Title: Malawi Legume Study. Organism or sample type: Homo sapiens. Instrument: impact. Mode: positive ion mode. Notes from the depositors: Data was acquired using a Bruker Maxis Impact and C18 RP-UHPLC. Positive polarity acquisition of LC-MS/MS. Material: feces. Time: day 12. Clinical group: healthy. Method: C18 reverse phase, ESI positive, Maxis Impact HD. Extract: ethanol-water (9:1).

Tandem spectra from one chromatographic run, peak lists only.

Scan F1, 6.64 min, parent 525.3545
# Product m/z	Abund
276.0934	8
312.0702	5
313.0788	5
327.0816	11
346.0316	42
347.0344	9
348.0381	16
383.0164	11
454.0904	17
456.0853	5
468.1071	5
510.1528	100
511.1539	20
512.1497	26

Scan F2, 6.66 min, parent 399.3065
# Product m/z	Abund
85.1002	6
133.9686	6
190.9884	6
244.1084	6
250.9464	7
263.9218	6
290.1105	8
293.9218	6
304.9487	6
331.2266	6
338.1855	7
340.2148	8
340.3314	10
341.1452	6
343.2041	8
353.2021	9
377.0148	10
377.9660	7
378.0039	7
386.2264	8
386.9925	6
399.3086	100

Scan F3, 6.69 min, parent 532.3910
# Product m/z	Abund
276.0923	11
277.0976	6
278.1058	7
327.0802	8
329.0787	6
346.0267	9
347.0356	10
348.0302	18
349.0366	14
350.0327	8
385.0093	6
456.0901	23
457.0787	6
458.0906	6
511.1606	13
512.1491	100
513.1548	19
514.1434	34
515.1514	12
529.1661	25
530.1564	83
532.3914	18

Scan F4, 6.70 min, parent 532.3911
# Product m/z	Abund
276.0942	6
278.1084	6
312.0700	4
313.0788	7
327.0784	10
346.0318	14
348.0292	28
349.0333	7
350.0377	7
385.0199	7
455.0864	4
456.0969	12
457.0960	6
511.1578	12
512.1479	68
513.1528	19
514.1450	25
515.1451	10
516.1463	7
529.1653	14
530.1606	100
532.3943	32

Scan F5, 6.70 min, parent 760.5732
# Product m/z	Abund
124.9991	5
184.0737	100
185.0829	5
758.5767	4

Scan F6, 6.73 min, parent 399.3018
# Product m/z	Abund
125.9926	67
133.9694	90
162.9509	57
163.1479	52
177.9874	80
195.9618	50
206.9334	47
228.0947	72
252.1672	60
257.1455	60
283.1626	72
293.0169	70
294.9626	85
311.9432	47
332.2274	63
339.2198	82
351.1907	55
356.3233	57
361.1441	55
366.9983	70
380.2307	47
387.0145	100

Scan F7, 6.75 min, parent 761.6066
# Product m/z	Abund
184.0743	100
185.0749	8
186.0759	4
761.5957	12

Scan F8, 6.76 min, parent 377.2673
# Product m/z	Abund
89.0486	5
89.0600	7
133.0869	17
152.0141	7
178.1171	5
195.1173	10
197.0170	6
267.9759	5
312.1817	5
331.2105	6
335.1868	4
346.2092	6
357.1930	4
359.1946	5
366.2607	10
369.3066	9
374.2268	7
375.2771	4
377.2646	100

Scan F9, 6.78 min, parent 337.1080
# Product m/z	Abund
99.1146	9
121.1015	5
133.1043	5
159.0104	5
181.1344	14
184.0741	6
244.8609	5
266.1280	5
280.0883	6
281.0820	11
314.7084	7
335.1887	6
337.1056	100

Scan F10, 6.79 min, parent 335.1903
# Product m/z	Abund
84.0556	80
164.9861	59
167.0120	59
170.0347	55
176.8487	41
179.0937	43
180.0210	43
194.0303	66
204.0474	45
204.9992	43
221.0866	41
232.9316	48
239.0560	55
251.1987	70
252.9674	50
265.2636	50
267.9541	59
277.0812	57
311.1875	43
313.0731	41
317.1749	75
333.1435	100

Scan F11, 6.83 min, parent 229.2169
# Product m/z	Abund
75.0451	6
85.0996	11
86.0999	8
87.0407	10
88.0480	4
89.0596	13
90.0524	4
97.0636	5
103.0454	5
103.0734	7
116.9478	6
117.0884	6
123.1191	4
124.1207	7
139.1152	6
147.1185	11
149.1313	7
159.1409	6
191.1731	5
205.0072	6
214.1099	4
229.2186	100

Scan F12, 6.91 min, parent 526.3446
# Product m/z	Abund
88.0351	9
184.0756	12
225.2255	6
230.1437	6
312.0749	7
313.0744	14
339.2845	9
341.3061	17
346.0288	33
347.0305	8
348.0484	14
383.0175	9
385.0124	9
410.0289	8
454.0956	14
455.1074	7
468.1021	11
510.0800	7
510.1528	100
511.1525	9
512.1476	38
524.3848	10

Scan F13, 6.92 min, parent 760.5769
# Product m/z	Abund
125.0006	7
184.0745	100
185.0776	6
229.1427	4
760.5825	29

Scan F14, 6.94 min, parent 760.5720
# Product m/z	Abund
184.0742	100
758.5733	8

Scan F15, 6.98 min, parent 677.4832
# Product m/z	Abund
80.9476	6
135.0786	6
163.0400	9
164.0661	8
184.0329	5
184.0739	23
213.0654	6
219.9015	5
226.2303	7
226.9557	5
300.8282	8
326.2742	7
377.0330	7
438.1792	6
442.3141	7
536.5378	7
537.5264	6
538.5275	26
574.2260	8
591.2416	6
675.5412	6
677.4825	100

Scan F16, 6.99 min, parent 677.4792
# Product m/z	Abund
115.0587	5
122.9344	6
184.0790	6
264.0173	6
282.0121	6
296.8747	6
299.2271	7
313.2757	5
338.9556	6
405.1260	5
406.9845	7
442.2093	5
487.2858	5
538.5101	20
538.5677	5
539.5286	13
565.7712	7
588.2244	10
666.6479	6
674.6873	6
675.5636	8
677.4801	100

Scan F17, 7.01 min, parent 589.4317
# Product m/z	Abund
95.0848	5
104.1035	7
168.0652	6
180.0368	6
184.0770	7
190.9688	9
200.0118	7
262.0961	12
277.1041	6
279.8252	8
280.1148	6
299.1429	6
367.2099	7
400.3107	8
419.2728	6
427.8245	16
467.2038	6
523.0396	6
546.8829	6
576.8332	8
586.0384	6
589.4288	100

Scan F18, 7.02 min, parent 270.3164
# Product m/z	Abund
82.9449	5
85.0967	11
122.0236	5
125.0238	6
148.0904	5
211.0342	5
214.0985	5
227.2313	6
245.1074	6
258.8787	9
270.3191	100

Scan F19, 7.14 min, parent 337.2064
# Product m/z	Abund
112.9529	32
115.0610	35
123.0127	50
129.9638	54
168.0457	32
169.0116	37
173.0119	34
174.9871	34
175.0073	35
176.9990	41
181.0572	40
188.9927	41
198.0219	44
201.0090	35
203.0207	35
220.1521	37
230.0412	41
276.1707	75
295.1282	35
318.1948	43
335.1530	50
337.2070	100

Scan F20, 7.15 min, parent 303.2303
# Product m/z	Abund
81.0770	12
107.0684	3
109.1005	3
111.0341	6
117.0613	4
147.1150	5
184.0708	4
203.1453	4
205.1957	5
207.1320	4
233.1880	4
257.1586	3
261.1324	3
263.1992	4
303.2282	100

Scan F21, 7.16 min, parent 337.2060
# Product m/z	Abund
131.0021	28
135.9169	23
140.9889	24
142.9936	30
145.0018	22
150.0869	26
150.9798	22
164.9891	35
170.9970	34
185.0116	41
189.0063	48
203.0241	47
205.0149	44
207.0708	23
225.0427	33
227.0277	22
237.0847	28
245.0831	30
261.0661	27
285.9048	27
335.1669	36
337.2060	100

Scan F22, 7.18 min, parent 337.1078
# Product m/z	Abund
81.0648	5
86.0967	5
112.9933	6
141.0162	7
142.8964	8
153.9957	5
167.0000	7
170.0354	4
180.0702	5
183.0093	5
183.0515	7
184.0771	6
185.0134	7
193.0889	5
199.0065	5
200.9984	6
226.0576	8
227.0374	5
241.0549	5
281.1466	6
335.1684	15
337.1081	100

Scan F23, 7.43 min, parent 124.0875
# Product m/z	Abund
84.9609	4
124.0870	100

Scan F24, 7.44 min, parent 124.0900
# Product m/z	Abund
83.0580	5
110.9582	4
124.0867	100

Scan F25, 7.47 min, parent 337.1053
# Product m/z	Abund
95.0929	6
105.9971	5
114.0911	7
169.0348	6
181.0789	6
197.1101	7
243.8289	6
279.1107	5
295.2127	7
300.7997	4
303.2361	8
310.1986	4
313.1913	5
331.2114	11
332.2235	8
333.6533	5
335.1446	5
337.1053	100

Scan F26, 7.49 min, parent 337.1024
# Product m/z	Abund
95.0593	8
153.1268	6
169.0434	7
185.0115	5
198.8530	7
212.1982	5
220.1310	10
239.1201	9
250.9578	6
277.1172	7
303.2365	11
329.9154	7
331.2188	9
337.1071	100

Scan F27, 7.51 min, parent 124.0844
# Product m/z	Abund
81.0703	9
116.9733	10
124.0867	100

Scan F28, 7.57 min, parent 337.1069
# Product m/z	Abund
91.0526	7
100.0800	6
157.0138	3
165.0066	3
169.0340	5
175.1131	5
185.0085	4
212.2028	8
227.0424	5
301.1814	5
319.2223	4
321.1342	5
321.3156	11
335.2249	5
337.1069	100

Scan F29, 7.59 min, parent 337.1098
# Product m/z	Abund
99.1091	6
136.9655	5
179.1415	6
200.9183	5
213.1108	5
255.1217	4
289.8803	7
294.2003	5
299.1223	4
303.3026	5
321.3055	4
335.2211	5
337.1050	100

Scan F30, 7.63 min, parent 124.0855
# Product m/z	Abund
123.0882	11
123.9597	6
124.0873	100

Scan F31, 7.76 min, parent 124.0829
# Product m/z	Abund
80.0488	3
83.0585	4
115.9633	3
124.0861	100

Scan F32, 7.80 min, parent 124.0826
# Product m/z	Abund
84.0546	6
84.9594	5
116.9715	3
124.0862	100

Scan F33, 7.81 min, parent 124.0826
# Product m/z	Abund
116.9754	100

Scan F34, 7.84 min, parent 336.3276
# Product m/z	Abund
80.9481	39
81.0711	53
87.0433	51
95.0858	100
97.0980	63
101.0668	63
109.1069	75
141.0751	33
174.0944	37
196.8647	45
199.1488	45
200.9577	37
205.1881	41
207.2093	45
237.8787	35
296.3304	53
301.2640	49
310.8447	61
312.0298	39
317.2959	37
319.3006	61
332.2166	59

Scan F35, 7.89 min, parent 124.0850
# Product m/z	Abund
83.0622	3
107.0580	2
124.0873	100

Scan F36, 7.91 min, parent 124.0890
# Product m/z	Abund
97.0776	7
107.0574	7
124.0866	100

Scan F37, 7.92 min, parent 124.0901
# Product m/z	Abund
83.0597	12
116.9692	3
124.0865	100

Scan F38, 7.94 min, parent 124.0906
# Product m/z	Abund
102.9541	4
115.9641	3
124.0868	100

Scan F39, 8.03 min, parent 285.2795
# Product m/z	Abund
80.9286	8
83.0871	7
85.1005	20
95.0839	13
101.0590	8
103.0747	15
130.1181	7
135.0975	9
163.1481	8
176.0950	7
196.0863	8
201.1827	7
223.1060	10
225.9120	6
233.9012	7
243.1312	9
261.8896	12
266.2591	18
280.9051	6
281.9025	6
283.2791	14
285.2816	100

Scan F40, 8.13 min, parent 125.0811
# Product m/z	Abund
84.0531	12
107.0626	21
116.9731	62
125.0845	100

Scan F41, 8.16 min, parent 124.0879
# Product m/z	Abund
83.0587	6
84.0539	3
96.0712	3
115.9638	3
124.0872	100

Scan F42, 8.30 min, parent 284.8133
# Product m/z	Abund
85.0986	57
116.9726	77
197.0392	67
199.2199	70
215.8902	57
216.9255	67
220.8672	53
228.8886	73
229.1078	63
233.9015	70
238.8806	73
241.2747	73
243.1346	57
251.9221	67
256.8901	100
261.1342	70
263.8880	53
266.2850	70
279.9036	100
283.1493	73

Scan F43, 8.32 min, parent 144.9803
# Product m/z	Abund
85.0280	8
95.9524	4
101.1077	6
116.9738	7
118.9520	5
121.9662	100
144.9843	55

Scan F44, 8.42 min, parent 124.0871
# Product m/z	Abund
83.0588	1
107.0571	2
115.9610	3
116.9674	2
124.0864	100

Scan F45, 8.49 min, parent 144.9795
# Product m/z	Abund
121.9651	100
131.9593	15
144.9815	11

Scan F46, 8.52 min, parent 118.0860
# Product m/z	Abund
116.9540	4
117.9608	16
118.0855	100
118.1229	12

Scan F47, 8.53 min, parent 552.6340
# Product m/z	Abund
87.0439	6
90.9760	9
115.9647	7
143.0749	6
170.0980	8
184.8879	6
205.0484	6
206.0959	7
229.1395	10
264.2638	8
283.2570	7
298.3510	7
342.7755	6
421.7886	6
425.4146	7
509.0181	6
530.3286	7
548.7622	6
550.4356	12
550.6314	100
551.0007	7
552.6413	10

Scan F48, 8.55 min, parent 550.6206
# Product m/z	Abund
80.9482	7
90.9717	6
109.1022	7
158.9582	6
170.9591	5
184.8902	8
185.8896	9
195.1151	6
213.0578	6
280.8868	6
296.2546	6
298.3459	28
307.1122	5
313.2840	6
438.7993	7
446.7177	13
461.2635	6
507.1212	7
539.3630	7
547.3801	6
547.4631	5
550.6287	100

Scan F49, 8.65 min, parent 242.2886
# Product m/z	Abund
85.1007	87
115.9660	79
182.8939	87
184.8923	100
201.1160	83
213.9714	83

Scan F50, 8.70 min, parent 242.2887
# Product m/z	Abund
116.9751	92
208.8833	100

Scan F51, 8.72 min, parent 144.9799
# Product m/z	Abund
121.9660	100
123.9679	4
131.9644	13
144.9805	16

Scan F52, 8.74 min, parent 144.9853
# Product m/z	Abund
104.0454	4
121.9662	100
123.9601	6
123.9749	5
131.9630	28
144.9817	31

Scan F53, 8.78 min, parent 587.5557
# Product m/z	Abund
80.9475	46
82.9348	48
91.0747	52
117.0896	54
132.9927	48
175.1292	72
181.0477	58
246.8607	58
248.8589	44
249.8605	100
273.1680	46
280.2661	46
284.8181	70
317.2243	52
320.8533	78
348.8432	46
352.7987	56
403.7947	56
417.2742	46
437.2023	50
520.6072	46
585.4694	96

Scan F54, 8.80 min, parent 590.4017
# Product m/z	Abund
157.1075	9
184.8929	9
185.8878	8
200.9534	11
216.9205	10
236.2388	7
244.1664	6
256.0828	6
264.2643	7
267.1814	9
280.8829	7
284.8132	8
352.7983	20
369.7749	6
421.1767	9
456.8332	15
500.8983	7
576.5722	9
587.5512	100
588.3553	7
588.5518	63
590.4042	88

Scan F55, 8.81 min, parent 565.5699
# Product m/z	Abund
90.9758	12
138.1065	11
158.9596	21
184.8920	13
226.9538	32
281.2940	15
282.2771	100
283.2784	23
283.8715	11
284.2859	15
284.8022	11
299.2910	16
299.3073	22
300.3026	13
309.3287	25
310.3136	56
311.3088	21
327.3356	13
352.8057	16
353.8066	14
362.9222	12
517.7952	12

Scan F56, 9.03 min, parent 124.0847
# Product m/z	Abund
83.0548	2
84.0451	2
101.9446	1
107.0595	2
115.9651	1
124.0862	100

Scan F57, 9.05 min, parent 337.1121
# Product m/z	Abund
187.0991	80
195.0283	100
252.0108	83
257.1145	70
279.2110	73
282.2809	80
293.9966	93
322.1835	67

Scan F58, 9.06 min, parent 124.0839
# Product m/z	Abund
82.0661	1
102.9550	1
106.8560	1
107.0598	1
110.9450	1
116.9632	1
124.0868	100

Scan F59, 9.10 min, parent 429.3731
# Product m/z	Abund
90.9757	100
131.0545	7
149.0972	18
158.9151	7
158.9629	16
162.0702	9
165.0928	61
177.0887	6
191.1027	7
205.1216	25
217.1672	7
221.1485	6
226.9238	12
226.9522	88
289.2252	10
305.8607	6
321.1278	7
382.7990	6
427.2247	7
427.2981	18
427.3374	7
429.3773	71

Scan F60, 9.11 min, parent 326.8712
# Product m/z	Abund
90.9761	100
101.0682	7
118.9689	8
158.9629	77
184.8729	8
213.8851	7
213.9603	10
228.9000	7
230.8758	11
233.9028	7
243.8918	7
245.8842	10
251.9207	6
253.9078	9
263.8976	9
279.9076	7
284.8102	8
285.9344	10
286.1966	7
286.9812	8
324.2614	7
325.2441	9

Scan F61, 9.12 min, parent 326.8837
# Product m/z	Abund
90.9766	100
141.0560	6
147.0995	7
158.9639	68
159.9664	5
179.0690	6
184.8862	20
190.9693	5
200.0791	6
214.0170	8
215.8883	6
218.0432	8
235.8971	5
238.8744	8
251.9069	5
253.9125	5
256.1681	5
261.8535	6
263.8879	5
284.8303	9
325.3293	5

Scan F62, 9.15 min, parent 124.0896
# Product m/z	Abund
83.0609	2
84.0427	1
107.0584	3
116.9754	2
124.0864	100

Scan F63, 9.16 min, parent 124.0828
# Product m/z	Abund
83.0529	1
105.9454	1
112.9488	1
117.9579	1
124.0865	100
